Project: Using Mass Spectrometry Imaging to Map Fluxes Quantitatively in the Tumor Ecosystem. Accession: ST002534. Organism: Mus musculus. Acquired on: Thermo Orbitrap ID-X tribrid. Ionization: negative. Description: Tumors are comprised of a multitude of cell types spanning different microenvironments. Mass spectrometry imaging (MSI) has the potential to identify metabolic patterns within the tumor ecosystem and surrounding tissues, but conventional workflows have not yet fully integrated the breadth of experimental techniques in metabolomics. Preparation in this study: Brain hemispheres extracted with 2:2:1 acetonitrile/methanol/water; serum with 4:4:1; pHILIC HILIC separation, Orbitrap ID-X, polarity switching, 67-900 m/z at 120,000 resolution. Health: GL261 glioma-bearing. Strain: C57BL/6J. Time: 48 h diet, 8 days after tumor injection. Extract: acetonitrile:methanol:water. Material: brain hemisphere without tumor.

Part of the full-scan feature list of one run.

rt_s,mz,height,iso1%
36,91.022,1.9e5,-
41,834.528,1.1e7,46
41,416.761,1.9e6,53
41,885.549,1.8e6,42
41,788.544,1.1e6,40
41,421.226,9.3e5,20
41,786.529,7.4e5,45
41,810.529,6.7e5,42
41,888.622,6.2e5,49
41,747.518,4.6e5,43
41,103.040,4.4e5,-
41,838.560,3.9e5,54
41,832.513,3.2e5,48
41,806.546,2.6e5,53
41,393.769,2.5e5,43
41,339.200,2.2e5,19
41,673.480,2.1e5,36
41,760.512,2.0e5,48
41,92.726,1.9e5,-
41,797.534,1.7e5,47
41,76.970,1.7e5,-
41,865.502,1.7e5,66
41,392.761,1.5e5,59
41,465.304,1.4e5,-
41,473.283,1.4e5,-
41,404.761,1.2e5,-
41,701.513,1.1e5,43
41,806.498,1.1e5,-
41,418.776,1.1e5,-
41,769.502,1.0e5,55
41,821.546,1.0e5,84
41,860.593,9.9e4,-
41,358.242,8.8e4,-
41,92.837,7.9e4,-
41,723.497,7.4e4,-
41,841.502,5.6e4,-
41,489.278,5.5e4,-
41,773.493,5.0e4,-
41,415.752,5.0e4,-
41,622.486,4.7e4,-
41,379.753,4.4e4,-
41,695.465,4.4e4,-
43,283.264,2.0e7,19
43,327.233,4.8e6,23
43,303.225,7.7e5,19
43,883.534,6.0e5,53
43,281.244,4.6e5,17
43,305.248,4.1e5,16
43,331.264,4.1e5,26
43,857.518,4.0e5,57
43,888.624,3.4e5,88
43,311.169,3.3e5,19
43,882.527,3.1e5,-
43,309.280,3.1e5,33
43,265.148,3.0e5,21
43,325.184,2.7e5,19
43,329.269,2.1e5,26
43,303.222,2.0e5,-
43,878.496,1.8e5,58
43,298.943,1.5e5,-
43,92.727,1.4e5,-
43,329.248,1.4e5,17
43,607.473,1.2e5,-
43,297.153,1.1e5,-
43,307.264,1.1e5,18
43,881.517,1.0e5,-
43,199.170,1.0e5,-
43,309.174,9.8e4,-
43,75.808,9.6e4,-
43,440.761,9.4e4,-
43,92.838,8.8e4,-
43,349.238,7.9e4,-
43,808.513,7.5e4,72
43,337.205,6.0e4,-
43,70.816,5.4e4,-
43,438.746,5.0e4,-
43,509.289,5.0e4,-
43,337.311,5.0e4,-
43,353.200,4.6e4,-
43,555.272,4.3e4,-
43,835.494,4.1e4,-
43,531.273,3.4e4,-
45,303.233,3.0e7,21
45,255.233,1.6e7,16
45,281.249,8.2e6,20
45,279.233,8.0e5,18
45,253.218,7.1e5,13
45,213.186,3.0e5,23
45,221.155,2.2e5,-
45,173.495,2.0e5,-
45,301.217,2.0e5,20
45,313.238,1.9e5,20
45,171.138,1.8e5,-
45,248.080,1.8e5,36
45,301.238,1.7e5,20
45,269.249,1.7e5,16
45,241.217,6.9e4,-
45,277.218,5.5e4,-
45,311.295,5.3e4,-
45,797.531,4.0e4,-
45,297.244,3.9e4,-
45,271.228,3.4e4,-
46,293.176,2.4e6,16
46,199.170,5.1e5,12
46,239.129,3.5e5,-
46,227.202,3.3e5,16
46,236.106,3.1e5,-
46,790.539,2.3e5,64
46,195.139,1.9e5,-
46,762.508,1.9e5,44
46,746.512,1.8e5,-
46,766.539,1.5e5,51
46,774.543,1.4e5,68
46,772.528,1.1e5,68
46,750.543,9.0e4,38
46,722.511,5.9e4,-
46,749.529,5.7e4,-
46,89.024,5.2e4,-
46,241.072,4.9e4,-
46,689.534,4.0e4,-
46,269.213,4.0e4,-
46,220.147,3.9e4,-
46,700.529,3.7e4,-
46,299.259,3.5e4,-
46,267.233,3.4e4,-
48,171.139,8.3e5,-
48,820.570,3.6e5,42
48,285.222,1.7e5,26
48,185.155,1.5e5,-
48,842.555,1.0e5,47
48,866.554,9.3e4,47
48,619.288,7.5e4,39
48,568.267,7.0e4,33
48,764.524,6.6e4,63
48,794.555,6.3e4,63
48,726.545,6.2e4,-
48,169.123,6.1e4,-
48,870.585,5.9e4,-
48,804.575,5.6e4,52
48,103.039,4.9e4,-
48,738.506,4.8e4,-
48,868.566,4.7e4,33
48,846.586,4.5e4,-
48,894.585,4.1e4,41
50,157.123,4.2e6,5
50,423.275,8.0e4,24
50,112.985,3.9e4,-
50,309.222,3.6e4,-
51,91.022,2.1e5,-
51,163.076,1.5e5,14
51,141.092,7.2e4,-
51,144.111,7.1e4,-
51,159.103,5.3e4,-
51,215.093,4.6e4,-
51,185.118,4.6e4,-
51,173.118,4.0e4,-
53,171.103,1.9e5,8
53,129.092,1.7e5,-
53,242.176,8.5e4,-
53,183.103,4.3e4,-
53,157.087,3.6e4,-
56,112.986,2.3e5,-
56,524.278,8.6e4,24
56,174.059,6.6e4,-
56,173.118,5.4e4,9
56,189.113,3.9e4,-
58,187.098,6.3e5,-
58,94.981,4.6e5,-
58,157.087,9.8e4,7
58,115.075,8.0e4,-
58,149.061,5.6e4,-
58,89.024,5.5e4,-
58,500.279,4.2e4,26
60,556.325,4.1e5,24
60,76.970,2.1e5,-
60,482.254,1.4e5,55
60,582.341,1.3e5,24
60,147.085,1.0e5,-
60,584.356,7.3e4,28
60,468.239,6.2e4,43
60,191.129,6.2e4,-
60,131.071,5.9e4,-
60,480.310,4.7e4,27
60,478.294,3.8e4,-
60,452.278,3.8e4,-
62,91.022,1.8e5,-
63,101.061,9.2e4,-
63,185.082,5.2e4,-
63,134.047,4.6e4,-
63,378.241,4.5e4,-
63,129.056,3.6e4,-
63,147.066,3.6e4,-
63,201.113,3.4e4,-
65,103.040,1.3e6,4
70,94.981,3.9e5,-
76,820.572,6.4e4,-
78,75.009,5.4e5,3
80,89.024,1.5e6,-
82,75.009,5.0e5,3
84,94.981,4.4e5,-
84,76.970,1.5e5,-
84,115.003,7.2e4,-
87,75.009,4.9e5,-
89,112.985,3.5e4,-
91,115.004,1.3e5,3
91,116.928,7.1e4,-
93,76.970,1.6e5,-
95,94.981,4.6e5,-
95,91.022,1.5e5,2
97,99.926,3.4e4,-
101,89.024,1.9e6,-
101,116.928,2.2e5,-
104,116.928,2.9e5,-
104,112.985,7.5e4,2
104,99.926,5.2e4,-
106,556.325,7.7e4,24
108,83.025,1.8e5,-
108,116.927,4.4e4,-
108,83.024,3.5e4,-
110,87.009,3.5e5,-
110,121.029,1.6e5,-
110,145.014,6.8e4,-
112,482.254,3.6e5,40
112,103.040,1.4e5,-
112,91.022,1.2e5,-
112,468.239,8.5e4,49
113,89.024,5.7e6,-
113,89.023,8.3e5,-
117,218.103,3.6e5,7
117,187.042,3.3e5,6
117,94.980,3.2e5,-
117,126.905,6.8e4,-
121,89.024,6.3e6,-
128,187.042,7.5e5,5
132,89.024,1.1e7,0
132,90.028,4.4e5,1
132,186.045,1.8e5,3
132,90.027,5.9e4,8
135,76.970,1.6e5,-
137,134.047,7.5e4,-
146,152.002,8.7e4,-
150,152.002,1.3e5,2
152,134.047,2.1e6,8
152,76.970,2.8e5,-
152,94.980,1.1e5,-
152,90.028,4.7e4,-
152,103.039,4.1e4,-
154,107.036,1.2e5,1
155,134.045,5.6e5,5
155,103.040,2.4e5,5
157,134.047,4.8e6,-
157,533.186,4.4e5,9
157,266.089,2.1e5,8
157,312.095,9.7e4,8
157,135.044,8.1e4,5
157,534.187,5.8e4,10
157,326.111,4.8e4,8
157,116.928,3.9e4,-
159,103.040,2.8e5,4
159,107.036,1.5e5,3
159,91.022,1.5e5,4
159,92.025,5.5e4,3
159,129.019,4.4e4,7
162,103.040,2.6e5,-
162,76.970,2.5e5,-
162,124.991,6.3e4,-
162,128.035,4.7e4,-
162,191.020,3.7e4,-
164,94.981,6.8e5,0
164,129.019,4.9e4,7
166,89.024,6.3e5,-
170,89.024,5.9e5,-
170,79.957,1.6e5,-
170,124.990,7.4e4,16
170,95.980,3.4e4,-
171,124.991,7.3e5,2
171,89.024,5.1e5,-
171,112.051,4.8e4,3
175,89.024,4.7e5,-
177,94.981,6.7e5,-
177,128.035,1.4e5,5
177,91.040,5.3e4,2
177,166.054,4.0e4,-
181,111.020,7.7e4,11
185,94.981,6.1e5,-
185,111.020,2.9e5,3
185,103.040,2.6e5,-
185,75.009,1.7e5,2
185,369.061,4.4e4,9
191,103.040,2.5e5,5
191,135.031,1.6e5,4
191,243.058,3.4e4,6
192,111.020,6.9e5,4
192,243.062,4.2e5,8
192,103.040,2.5e5,5
192,76.970,2.3e5,-
192,487.132,6.8e4,14
192,306.058,6.1e4,7
192,146.046,4.1e4,6
194,94.981,6.1e5,-
194,91.022,1.5e5,6
194,171.066,8.3e4,8
194,92.025,7.2e4,-
194,116.928,3.9e4,-
196,103.040,2.7e5,5
196,217.083,1.0e5,6
198,135.031,5.9e5,5
198,75.009,5.3e5,3
198,78.919,1.3e5,-
198,92.025,9.9e4,3
200,322.989,4.9e4,8
202,80.917,2.1e5,-
202,78.919,1.9e5,-
207,187.072,6.5e4,7
209,94.981,6.5e5,-
209,76.970,2.1e5,-
209,94.980,8.8e4,-
213,164.071,1.3e5,15
215,103.040,3.0e5,-
215,194.906,4.9e4,-
217,164.072,2.1e5,9
219,116.928,6.3e4,-
219,89.024,5.3e4,-
219,103.039,4.9e4,-
223,103.040,2.9e5,-
223,172.958,3.5e4,-
225,254.015,7.9e4,5
225,154.947,3.8e4,-
227,116.928,7.5e4,-
227,194.906,6.7e4,-
227,166.054,6.4e4,-
227,191.020,3.5e4,-
227,95.980,3.4e4,14
229,94.981,6.5e5,0
229,129.019,7.4e4,-
236,708.348,2.1e5,109
236,151.026,2.1e5,4
236,94.979,6.2e4,-
236,130.087,4.1e4,12
238,134.894,9.8e4,-
245,267.069,1.5e5,19
245,267.067,3.8e4,-
247,103.040,3.1e5,4
247,134.895,3.0e5,-
247,89.024,2.7e5,-
249,267.073,2.3e6,11
249,76.970,2.2e5,-
249,91.022,1.2e5,10
249,152.996,5.2e4,5
249,226.012,3.5e4,9
251,94.981,5.9e5,0
251,89.025,2.7e5,-
251,303.050,2.2e5,7
251,136.891,9.5e4,-
251,208.986,7.1e4,5
251,129.019,7.0e4,-
251,226.993,4.9e4,-
251,571.129,4.1e4,21
251,191.020,3.5e4,-
253,135.030,5.0e4,-
254,94.980,4.5e5,0
254,89.024,2.3e5,-
254,76.970,1.5e5,-
254,94.980,8.7e4,1
254,96.970,4.7e4,-
256,226.997,1.1e6,6
256,136.892,8.5e4,-
256,99.009,4.2e4,4
260,96.970,5.2e4,-
260,119.035,3.4e4,-
262,135.030,3.7e5,3
262,173.009,6.4e4,6
262,208.935,4.9e4,-
266,94.981,6.0e5,-
267,179.056,9.2e4,6
267,129.019,8.7e4,5
267,163.061,4.1e4,6
269,103.040,2.7e5,-
269,89.024,2.5e5,-
269,154.947,4.4e4,-
269,194.906,4.1e4,-
271,91.022,1.3e5,-
273,116.928,4.3e4,-
275,103.040,2.8e5,-
277,94.981,6.9e5,-
277,76.970,2.1e5,-
277,91.022,1.5e5,-
277,254.015,1.5e5,5
279,203.082,1.6e5,10
279,242.078,1.1e5,9
281,287.052,3.6e4,9
283,172.958,6.5e4,-
285,89.024,2.3e5,-
285,135.030,1.6e5,3
285,191.020,6.7e4,6
287,147.030,4.8e4,-
287,89.024,4.1e4,-
291,166.054,8.5e4,5
291,211.001,8.4e4,4
291,165.040,3.7e4,7
